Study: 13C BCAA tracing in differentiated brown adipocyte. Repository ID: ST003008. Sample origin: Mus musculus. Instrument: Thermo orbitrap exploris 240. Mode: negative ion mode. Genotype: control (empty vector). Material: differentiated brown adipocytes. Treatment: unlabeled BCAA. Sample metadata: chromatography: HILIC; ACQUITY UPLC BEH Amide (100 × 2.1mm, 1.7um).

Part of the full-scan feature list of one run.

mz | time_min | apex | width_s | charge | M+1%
437.0765 | 5.43 | 1.7e5 | 5 | 1 | 24
513.0629 | 5.43 | 9.6e4 | 5 | - | -
391.0499 | 5.43 | 8.0e4 | 5 | - | -
440.0511 | 5.43 | 7.6e4 | 5 | - | -
102.0197 | 5.47 | 2.5e5 | 7 | - | -
299.0064 | 5.47 | 2.4e5 | 9 | - | -
174.9925 | 5.47 | 1.6e5 | 19 | - | -
137.0357 | 5.47 | 1.3e5 | 4 | - | -
235.9537 | 5.48 | 1.7e5 | 8 | - | -
381.0090 | 5.48 | 8.5e4 | 7 | - | -
88.0040 | 5.50 | 1.8e5 | 19 | - | -
278.0007 | 5.50 | 9.1e4 | 13 | - | -
414.0975 | 5.51 | 9.4e5 | 3 | - | -
373.0836 | 5.51 | 7.9e5 | 3 | 1 | 17
229.1346 | 5.51 | 7.6e5 | 3 | 1 | 14
436.0795 | 5.51 | 2.4e5 | 3 | - | -
449.0701 | 5.51 | 2.2e5 | 3 | - | -
324.0509 | 5.51 | 1.7e5 | 3 | - | -
455.0870 | 5.51 | 1.6e5 | 4 | - | -
194.9059 | 5.51 | 1.4e5 | 7 | - | -
389.0577 | 5.51 | 1.4e5 | 3 | - | -
273.1246 | 5.51 | 1.3e5 | 2 | - | -
531.0734 | 5.51 | 1.0e5 | 4 | - | -
409.0604 | 5.51 | 9.3e4 | 3 | - | -
321.0513 | 5.51 | 9.1e4 | 3 | - | -
124.0070 | 5.53 | 2.5e5 | 3 | - | -
157.0254 | 5.53 | 1.5e5 | 5 | - | -
302.0731 | 5.54 | 4.5e5 | 7 | 1 | 9
211.0014 | 5.54 | 3.7e5 | 6 | - | -
223.0201 | 5.54 | 1.2e5 | 10 | - | -
315.0810 | 5.54 | 7.9e4 | 8 | - | -
208.9850 | 5.55 | 6.7e5 | 3 | - | -
206.0104 | 5.55 | 6.3e5 | 4 | - | -
275.0541 | 5.55 | 1.7e5 | 4 | - | -
498.0988 | 5.55 | 1.2e5 | 3 | - | -
217.0484 | 5.57 | 8.5e5 | 3 | 1 | 8
244.0674 | 5.57 | 7.1e5 | 3 | 1 | 7
476.1167 | 5.57 | 6.7e5 | 4 | 1 | 17
368.1241 | 5.57 | 5.3e5 | 3 | - | -
281.9967 | 5.57 | 3.1e5 | 7 | - | -
411.9835 | 5.57 | 2.6e5 | 5 | - | -
346.9897 | 5.57 | 2.3e5 | 6 | - | -
396.0182 | 5.57 | 1.6e5 | 5 | - | -
143.0350 | 5.58 | 9.8e5 | 3 | - | -
306.0866 | 5.58 | 9.4e5 | 6 | - | -
531.1656 | 5.58 | 3.0e5 | 3 | 1 | 24
536.9969 | 5.58 | 9.6e4 | 5 | - | -
749.0810 | 5.60 | 1.1e6 | 4 | 1 | 22
874.0958 | 5.60 | 1.0e6 | 4 | 1 | 47
122.9758 | 5.60 | 6.1e5 | 4 | - | -
137.9867 | 5.60 | 4.4e5 | 4 | - | -
293.0492 | 5.60 | 2.1e5 | 9 | - | -
250.0214 | 5.60 | 1.4e5 | 3 | - | -
886.0863 | 5.60 | 1.0e5 | 4 | - | -
89.0225 | 5.60 | 9.4e4 | 9 | - | -
305.0699 | 5.60 | 8.3e4 | 4 | - | -
105.0193 | 5.61 | 7.6e5 | 3 | - | -
79.9573 | 5.61 | 6.4e5 | 4 | - | -
125.0068 | 5.61 | 4.4e5 | 4 | - | -
116.0711 | 5.61 | 4.2e5 | 3 | - | -
278.9815 | 5.61 | 2.8e5 | 6 | - | -
117.0194 | 5.61 | 2.6e5 | 3 | - | -
125.0045 | 5.61 | 2.2e5 | 5 | - | -
146.0455 | 5.61 | 2.0e5 | 3 | - | -
374.0361 | 5.61 | 1.5e5 | 4 | - | -
179.0506 | 5.61 | 1.1e5 | 13 | - | -
194.0458 | 5.61 | 9.9e4 | 5 | - | -
321.0917 | 5.61 | 8.9e4 | 8 | - | -
521.0334 | 5.62 | 5.7e5 | 5 | - | -
771.0634 | 5.62 | 2.2e5 | 4 | - | -
191.0197 | 5.62 | 1.3e5 | 15 | - | -
286.0603 | 5.62 | 1.1e5 | 6 | - | -
364.0915 | 5.64 | 9.7e5 | 6 | 1 | 10
128.0351 | 5.64 | 6.8e5 | 3 | - | -
131.0350 | 5.64 | 5.8e5 | 8 | - | -
286.9781 | 5.64 | 4.6e5 | 4 | - | -
208.9850 | 5.64 | 4.3e5 | 4 | - | -
116.9286 | 5.64 | 2.2e5 | 20 | - | -
272.9998 | 5.64 | 2.0e5 | 3 | - | -
418.0003 | 5.64 | 2.0e5 | 3 | - | -
193.0354 | 5.64 | 1.7e5 | 15 | - | -
297.9728 | 5.64 | 9.2e4 | 4 | - | -
532.0817 | 5.64 | 8.2e4 | 5 | - | -
221.9844 | 5.64 | 7.8e4 | 7 | - | -
327.0634 | 5.65 | 1.1e6 | 3 | - | -
155.0018 | 5.65 | 8.6e5 | 29 | - | -
212.8348 | 5.65 | 8.6e5 | 5 | - | -
214.8329 | 5.65 | 6.2e5 | 7 | - | -
399.0961 | 5.65 | 4.2e5 | 3 | - | -
260.0711 | 5.65 | 3.5e5 | 3 | - | -
352.1065 | 5.65 | 3.4e5 | 3 | - | -
343.0367 | 5.65 | 3.2e5 | 3 | - | -
203.8689 | 5.65 | 3.1e5 | 9 | - | -
427.1262 | 5.65 | 3.0e5 | 8 | - | -
223.7984 | 5.65 | 2.7e5 | 4 | - | -
205.8672 | 5.65 | 2.5e5 | 9 | - | -
323.0669 | 5.65 | 2.5e5 | 3 | - | -
216.8302 | 5.65 | 2.4e5 | 5 | - | -
459.1085 | 5.65 | 2.2e5 | 3 | - | -
74.0247 | 5.65 | 2.1e5 | 5 | - | -
420.1509 | 5.65 | 1.8e5 | 4 | - | -
163.0400 | 5.65 | 1.6e5 | 4 | - | -
182.0708 | 5.65 | 1.4e5 | 3 | - | -
403.0487 | 5.65 | 1.3e5 | 3 | - | -
193.0255 | 5.65 | 1.3e5 | 3 | - | -
215.0255 | 5.65 | 1.2e5 | 10 | - | -
324.0938 | 5.65 | 1.2e5 | 14 | - | -
195.0775 | 5.65 | 1.2e5 | 4 | - | -
405.1150 | 5.65 | 1.1e5 | 6 | - | -
225.0154 | 5.65 | 1.1e5 | 4 | - | -
203.0868 | 5.65 | 1.1e5 | 11 | - | -
458.1069 | 5.65 | 1.0e5 | 7 | - | -
334.0954 | 5.65 | 9.8e4 | 5 | - | -
238.8775 | 5.65 | 8.5e4 | 9 | - | -
283.0210 | 5.65 | 8.0e4 | 4 | - | -
192.0303 | 5.65 | 7.8e4 | 4 | - | -
151.0612 | 5.67 | 1.1e6 | 17 | - | -
149.0455 | 5.67 | 7.7e5 | 10 | - | -
316.1304 | 5.67 | 6.3e5 | 3 | - | -
285.0829 | 5.67 | 4.2e5 | 6 | - | -
379.1255 | 5.67 | 3.5e5 | 3 | - | -
369.1093 | 5.67 | 3.3e5 | 10 | - | -
442.1330 | 5.67 | 3.3e5 | 5 | - | -
338.0561 | 5.67 | 3.3e5 | 6 | - | -
198.0748 | 5.67 | 3.2e5 | 5 | - | -
293.0688 | 5.67 | 2.2e5 | 4 | - | -
376.1510 | 5.67 | 2.1e5 | 3 | - | -
274.0610 | 5.67 | 2.0e5 | 5 | - | -
265.0443 | 5.67 | 1.5e5 | 4 | - | -
375.1405 | 5.67 | 1.5e5 | 4 | - | -
225.7959 | 5.67 | 1.4e5 | 7 | - | -
238.0253 | 5.67 | 1.2e5 | 6 | - | -
421.0781 | 5.67 | 1.2e5 | 3 | - | -
361.1269 | 5.67 | 8.2e4 | 4 | - | -
382.1116 | 5.67 | 7.8e4 | 7 | - | -
196.0615 | 5.68 | 1.0e6 | 8 | 1 | 13
376.1245 | 5.68 | 4.3e5 | 8 | 1 | 17
210.0384 | 5.68 | 4.2e5 | 4 | - | -
331.0913 | 5.68 | 3.3e5 | 4 | - | -
368.1188 | 5.68 | 2.4e5 | 4 | - | -
244.0559 | 5.68 | 2.2e5 | 16 | - | -
278.0437 | 5.68 | 2.1e5 | 7 | - | -
275.0320 | 5.68 | 2.0e5 | 4 | - | -
193.0717 | 5.68 | 1.9e5 | 5 | - | -
213.0127 | 5.68 | 1.8e5 | 4 | - | -
211.0394 | 5.68 | 1.6e5 | 4 | - | -
171.0775 | 5.68 | 1.4e5 | 7 | - | -
463.0930 | 5.68 | 1.4e5 | 6 | - | -
202.0486 | 5.68 | 1.1e5 | 8 | - | -
203.0861 | 5.68 | 9.3e4 | 9 | - | -
242.0598 | 5.68 | 9.1e4 | 14 | - | -
310.1145 | 5.68 | 9.0e4 | 5 | - | -
360.0464 | 5.68 | 8.6e4 | 8 | - | -
437.1234 | 5.68 | 8.1e4 | 4 | - | -
114.9363 | 5.70 | 7.3e5 | 15 | - | -
297.0829 | 5.70 | 3.1e5 | 9 | 1 | 11
344.0722 | 5.70 | 2.0e5 | 9 | - | -
420.0588 | 5.70 | 1.5e5 | 8 | - | -
414.0756 | 5.70 | 1.1e5 | 3 | - | -
117.0216 | 5.70 | 9.1e4 | 6 | - | -
284.0518 | 5.70 | 9.1e4 | 9 | - | -
514.0995 | 5.70 | 7.7e4 | 5 | - | -
259.1201 | 5.71 | 2.5e5 | 4 | - | -
283.0299 | 5.71 | 1.6e5 | 11 | - | -
373.1347 | 5.71 | 1.5e5 | 4 | - | -
226.0833 | 5.71 | 1.5e5 | 3 | - | -
492.1175 | 5.71 | 1.1e5 | 5 | - | -
260.9803 | 5.71 | 1.1e5 | 14 | - | -
436.0574 | 5.71 | 9.2e4 | 3 | - | -
288.0137 | 5.71 | 8.3e4 | 6 | - | -
243.0551 | 5.73 | 8.0e5 | 15 | - | -
469.1245 | 5.73 | 6.0e5 | 4 | 1 | 16
379.1007 | 5.73 | 3.5e5 | 4 | - | -
295.0573 | 5.73 | 3.5e5 | 3 | - | -
328.1074 | 5.73 | 2.9e5 | 9 | 1 | 36
371.0638 | 5.73 | 2.7e5 | 4 | - | -
483.1732 | 5.73 | 2.5e5 | 5 | 1 | 26
202.0838 | 5.73 | 1.9e5 | 13 | - | -
180.0778 | 5.73 | 1.6e5 | 4 | - | -
214.0292 | 5.73 | 1.4e5 | 5 | - | -
393.0458 | 5.73 | 1.4e5 | 3 | - | -
126.0561 | 5.73 | 1.3e5 | 10 | - | -
311.0434 | 5.73 | 1.3e5 | 6 | - | -
303.1101 | 5.73 | 1.1e5 | 7 | - | -
87.0087 | 5.74 | 1.0e6 | 13 | 1 | 3
123.9022 | 5.74 | 7.2e5 | 6 | - | -
102.0196 | 5.74 | 5.2e5 | 5 | - | -
333.1306 | 5.74 | 4.3e5 | 11 | 1 | 20
269.0879 | 5.74 | 4.2e5 | 12 | - | -
155.0115 | 5.74 | 2.9e5 | 4 | - | -
95.0138 | 5.74 | 2.6e5 | 5 | - | -
261.0593 | 5.74 | 2.2e5 | 7 | 1 | 14
153.0669 | 5.74 | 2.0e5 | 11 | - | -
125.0244 | 5.74 | 1.8e5 | 10 | - | -
222.0620 | 5.74 | 1.8e5 | 13 | - | -
246.0496 | 5.74 | 1.4e5 | 5 | - | -
298.1145 | 5.74 | 1.4e5 | 6 | - | -
83.0138 | 5.74 | 1.3e5 | 6 | - | -
370.0810 | 5.74 | 1.3e5 | 10 | - | -
258.9823 | 5.74 | 1.2e5 | 12 | - | -
196.0016 | 5.74 | 1.2e5 | 6 | - | -
203.0742 | 5.74 | 1.1e5 | 14 | - | -
321.1306 | 5.74 | 1.1e5 | 9 | - | -
268.0675 | 5.74 | 1.0e5 | 3 | - | -
99.0087 | 5.74 | 9.6e4 | 8 | - | -
127.0013 | 5.74 | 9.3e4 | 12 | - | -
551.1277 | 5.74 | 7.8e4 | 3 | - | -
328.0528 | 5.74 | 7.8e4 | 5 | - | -
279.0893 | 5.74 | 7.6e4 | 3 | - | -
242.0443 | 5.74 | 7.5e4 | 5 | - | -
149.0456 | 5.75 | 9.8e5 | 8 | 1 | 7
253.0566 | 5.75 | 8.0e5 | 5 | 1 | 9
72.9931 | 5.75 | 7.8e5 | 8 | - | -
481.1199 | 5.75 | 7.7e5 | 3 | 1 | 20
299.0062 | 5.75 | 5.3e5 | 6 | 1 | 9
546.1725 | 5.75 | 4.9e5 | 7 | - | -
223.0200 | 5.75 | 4.9e5 | 8 | 1 | 8
321.0805 | 5.75 | 4.5e5 | 6 | 1 | 23
85.0295 | 5.75 | 4.1e5 | 5 | - | -
245.0779 | 5.75 | 3.5e5 | 9 | - | -
225.0617 | 5.75 | 3.5e5 | 12 | - | -
221.0667 | 5.75 | 2.9e5 | 12 | 1 | 10
162.0488 | 5.75 | 2.7e5 | 7 | - | -
271.0672 | 5.75 | 2.7e5 | 8 | 1 | 14
120.0383 | 5.75 | 2.3e5 | 5 | - | -
215.0396 | 5.75 | 2.0e5 | 11 | - | -
337.0545 | 5.75 | 2.0e5 | 7 | - | -
102.0278 | 5.75 | 1.9e5 | 9 | - | -
305.0232 | 5.75 | 1.9e5 | 7 | - | -
177.0404 | 5.75 | 1.6e5 | 16 | - | -
115.0401 | 5.75 | 1.5e5 | 18 | - | -
153.0169 | 5.75 | 1.5e5 | 6 | - | -
290.0454 | 5.75 | 1.4e5 | 3 | - | -
403.0830 | 5.75 | 1.4e5 | 6 | - | -
205.0525 | 5.75 | 1.3e5 | 10 | - | -
328.0710 | 5.75 | 1.2e5 | 4 | - | -
132.0303 | 5.75 | 9.6e4 | 6 | - | -
207.0445 | 5.75 | 9.4e4 | 4 | - | -
148.0074 | 5.75 | 9.4e4 | 11 | - | -
419.0478 | 5.75 | 9.4e4 | 4 | - | -
320.9971 | 5.75 | 9.3e4 | 7 | - | -
184.0285 | 5.75 | 8.9e4 | 7 | - | -
201.0381 | 5.75 | 8.8e4 | 7 | - | -
449.1078 | 5.75 | 8.8e4 | 4 | - | -
126.9050 | 5.75 | 7.9e4 | 28 | - | -
226.1198 | 5.75 | 7.6e4 | 4 | - | -
275.0541 | 5.77 | 6.6e5 | 9 | 1 | 9
315.0935 | 5.77 | 6.0e5 | 7 | 1 | 12
470.1085 | 5.77 | 1.5e5 | 3 | - | -
165.0404 | 5.77 | 1.4e5 | 7 | - | -
337.0454 | 5.77 | 1.4e5 | 7 | - | -
381.0090 | 5.77 | 1.4e5 | 7 | - | -
360.0968 | 5.77 | 1.4e5 | 4 | - | -
225.0518 | 5.77 | 1.3e5 | 6 | - | -
180.0336 | 5.77 | 1.2e5 | 3 | - | -
159.0775 | 5.77 | 1.2e5 | 4 | - | -
173.0567 | 5.77 | 8.8e4 | 6 | - | -
155.0018 | 5.78 | 7.7e5 | 12 | - | -
146.9659 | 5.80 | 9.7e5 | 3 | - | -
111.0200 | 5.80 | 4.5e5 | 4 | 1 | 5
294.1196 | 5.80 | 1.9e5 | 3 | - | -
323.1073 | 5.80 | 1.1e5 | 4 | - | -
171.0663 | 5.81 | 2.4e5 | 6 | - | -
272.0454 | 5.81 | 1.4e5 | 4 | - | -
219.9776 | 5.81 | 9.5e4 | 7 | - | -
342.0825 | 5.82 | 7.6e5 | 5 | 1 | 17
333.0917 | 5.82 | 5.3e5 | 4 | 1 | 14
136.0332 | 5.82 | 3.2e5 | 7 | - | -
354.0479 | 5.82 | 1.4e5 | 5 | - | -
288.0618 | 5.82 | 1.3e5 | 8 | - | -
190.0371 | 5.82 | 1.0e5 | 16 | - | -
137.0342 | 5.82 | 8.5e4 | 8 | - | -
279.0623 | 5.82 | 7.8e4 | 6 | - | -
220.0075 | 5.84 | 3.8e5 | 6 | - | -
375.1140 | 5.84 | 1.8e5 | 7 | - | -
315.0810 | 5.85 | 3.8e5 | 7 | 1 | 8
197.0429 | 5.85 | 2.1e5 | 7 | - | -
235.9536 | 5.85 | 1.7e5 | 5 | - | -
174.9925 | 5.85 | 1.1e5 | 11 | - | -
194.9058 | 5.85 | 1.0e5 | 7 | - | -
240.0362 | 5.85 | 9.7e4 | 5 | - | -
278.0007 | 5.85 | 9.5e4 | 5 | - | -
99.0064 | 5.85 | 9.3e4 | 7 | - | -
116.0354 | 5.87 | 8.0e5 | 4 | 1 | 4
187.0724 | 5.87 | 1.2e5 | 3 | - | -
143.9914 | 5.87 | 1.1e5 | 7 | - | -
203.0674 | 5.87 | 8.5e4 | 4 | - | -
213.0172 | 5.87 | 8.5e4 | 6 | - | -
172.9579 | 5.89 | 1.7e5 | 7 | - | -
162.9398 | 5.89 | 1.7e5 | 3 | - | -
394.8590 | 5.91 | 1.3e5 | 2 | - | -
94.9806 | 5.91 | 8.9e4 | 19 | - | -
150.0421 | 5.92 | 4.5e5 | 3 | - | -
235.1816 | 5.92 | 4.4e5 | 3 | - | -
101.0244 | 5.92 | 4.3e5 | 20 | - | -
207.0636 | 5.92 | 4.3e5 | 3 | - | -
222.9799 | 5.92 | 2.9e5 | 2 | - | -
74.0248 | 5.92 | 1.5e5 | 3 | - | -
236.1656 | 5.92 | 1.2e5 | 8 | - | -
224.9782 | 5.92 | 1.2e5 | 6 | - | -
233.0779 | 5.92 | 8.2e4 | 7 | - | -
155.0463 | 5.92 | 8.0e4 | 4 | - | -
151.0613 | 5.93 | 1.0e6 | 20 | - | -
214.0488 | 5.93 | 7.6e5 | 5 | - | -
179.0381 | 5.93 | 6.0e5 | 3 | - | -
210.9626 | 5.93 | 3.2e5 | 6 | - | -
212.0331 | 5.93 | 2.5e5 | 4 | - | -
159.9652 | 5.93 | 2.3e5 | 14 | - | -
238.0933 | 5.93 | 1.8e5 | 17 | - | -
337.0545 | 5.93 | 1.5e5 | 4 | - | -
235.9737 | 5.93 | 1.4e5 | 4 | - | -
182.0569 | 5.93 | 1.2e5 | 5 | - | -
181.0717 | 5.93 | 1.0e5 | 5 | - | -
171.1026 | 5.93 | 9.6e4 | 71 | - | -
278.0437 | 5.93 | 8.4e4 | 7 | - | -
216.0280 | 5.93 | 8.1e4 | 5 | - | -
187.0014 | 5.95 | 5.2e5 | 6 | - | -
238.9940 | 5.95 | 1.9e5 | 6 | - | -
170.9702 | 5.95 | 1.3e5 | 6 | - | -
212.9574 | 5.95 | 1.0e5 | 6 | - | -
412.9567 | 5.95 | 9.9e4 | 5 | - | -
97.9773 | 5.95 | 9.1e4 | 4 | - | -
788.7857 | 5.95 | 9.0e4 | 3 | - | -
296.9190 | 5.95 | 8.6e4 | 5 | - | -
744.8532 | 5.96 | 1.1e6 | 3 | - | -
338.9288 | 5.96 | 1.0e6 | 4 | - | -
550.8784 | 5.96 | 9.3e5 | 4 | 1 | 13
648.8556 | 5.96 | 8.5e5 | 4 | 1 | 15
452.9016 | 5.96 | 7.8e5 | 4 | 1 | 9
784.7884 | 5.96 | 7.6e5 | 4 | 1 | 22
588.8343 | 5.96 | 6.9e5 | 5 | 1 | 13
356.9406 | 5.96 | 6.7e5 | 3 | - | -
454.9174 | 5.96 | 6.4e5 | 3 | - | -
436.9061 | 5.96 | 4.9e5 | 4 | - | -
336.9712 | 5.96 | 4.2e5 | 6 | - | -
746.8517 | 5.96 | 4.1e5 | 3 | - | -
882.7655 | 5.96 | 4.0e5 | 4 | - | -
552.8945 | 5.96 | 3.6e5 | 3 | - | -
434.9477 | 5.96 | 3.0e5 | 5 | - | -
354.9239 | 5.96 | 2.8e5 | 5 | - | -
735.8001 | 5.96 | 2.8e5 | 3 | 1 | 64
604.8657 | 5.96 | 2.8e5 | 4 | - | -
534.8834 | 5.96 | 2.6e5 | 3 | - | -
884.7668 | 5.96 | 2.5e5 | 3 | - | -
240.9523 | 5.96 | 2.4e5 | 4 | - | -
203.0742 | 5.96 | 2.1e5 | 4 | - | -
650.8730 | 5.96 | 1.9e5 | 3 | - | -
340.9270 | 5.96 | 1.9e5 | 4 | - | -
139.9756 | 5.96 | 1.8e5 | 4 | - | -
114.9803 | 5.96 | 1.7e5 | 6 | - | -
438.9040 | 5.96 | 1.6e5 | 3 | - | -
132.9465 | 5.96 | 1.5e5 | 5 | - | -
532.9252 | 5.96 | 1.3e5 | 5 | - | -
171.0066 | 5.96 | 1.3e5 | 4 | - | -
203.0867 | 5.96 | 1.3e5 | 5 | - | -
835.7640 | 5.96 | 1.3e5 | 3 | - | -
412.9073 | 5.96 | 1.0e5 | 3 | - | -
606.8635 | 5.96 | 1.0e5 | 4 | - | -
436.9459 | 5.96 | 1.0e5 | 4 | - | -
690.8082 | 5.96 | 1.0e5 | 4 | - | -
885.7460 | 5.96 | 9.9e4 | 3 | - | -
536.8814 | 5.96 | 9.8e4 | 3 | - | -
394.8954 | 5.96 | 9.4e4 | 4 | - | -
834.7732 | 5.96 | 9.3e4 | 3 | - | -
630.9023 | 5.96 | 8.2e4 | 3 | - | -
746.8315 | 5.96 | 8.2e4 | 3 | - | -
392.8797 | 5.98 | 7.1e5 | 8 | 1 | 6
490.8571 | 5.98 | 5.5e5 | 7 | 1 | 13
230.0437 | 5.98 | 1.3e5 | 3 | - | -
786.7664 | 5.98 | 1.3e5 | 7 | - | -
132.0667 | 5.98 | 9.2e4 | 5 | - | -
788.7663 | 5.98 | 9.2e4 | 6 | - | -
260.9595 | 5.98 | 7.6e4 | 4 | - | -
294.9031 | 5.99 | 7.6e5 | 10 | 1 | 9
119.0170 | 5.99 | 6.3e5 | 3 | - | -
207.0636 | 5.99 | 3.3e5 | 4 | - | -
129.0194 | 5.99 | 1.8e5 | 3 | - | -
267.0907 | 5.99 | 1.8e5 | 3 | - | -
137.9963 | 5.99 | 1.6e5 | 9 | - | -
688.7907 | 5.99 | 1.4e5 | 8 | 1 | 29
172.0727 | 5.99 | 1.2e5 | 15 | - | -
314.9804 | 5.99 | 1.1e5 | 9 | - | -
147.0300 | 5.99 | 8.0e4 | 7 | - | -
158.9701 | 6.01 | 2.9e5 | 11 | - | -
590.8140 | 6.01 | 1.2e5 | 10 | - | -
135.0300 | 6.02 | 4.2e5 | 11 | 1 | 4
350.8689 | 6.02 | 2.3e5 | 5 | - | -
394.8590 | 6.02 | 1.6e5 | 6 | - | -
432.8150 | 6.02 | 1.5e5 | 4 | - | -
492.8366 | 6.02 | 1.3e5 | 5 | - | -
448.8463 | 6.02 | 1.1e5 | 7 | - | -
160.9494 | 6.02 | 1.0e5 | 4 | - | -
530.7923 | 6.02 | 8.7e4 | 4 | - | -
252.8925 | 6.04 | 3.3e5 | 6 | - | -
236.8612 | 6.04 | 2.4e5 | 6 | - | -
334.8384 | 6.04 | 2.2e5 | 5 | - | -
296.8824 | 6.04 | 9.7e4 | 6 | - | -
165.0404 | 6.04 | 9.7e4 | 5 | - | -
117.0194 | 6.05 | 9.9e5 | 4 | - | -
292.0611 | 6.06 | 3.8e5 | 8 | 1 | 9
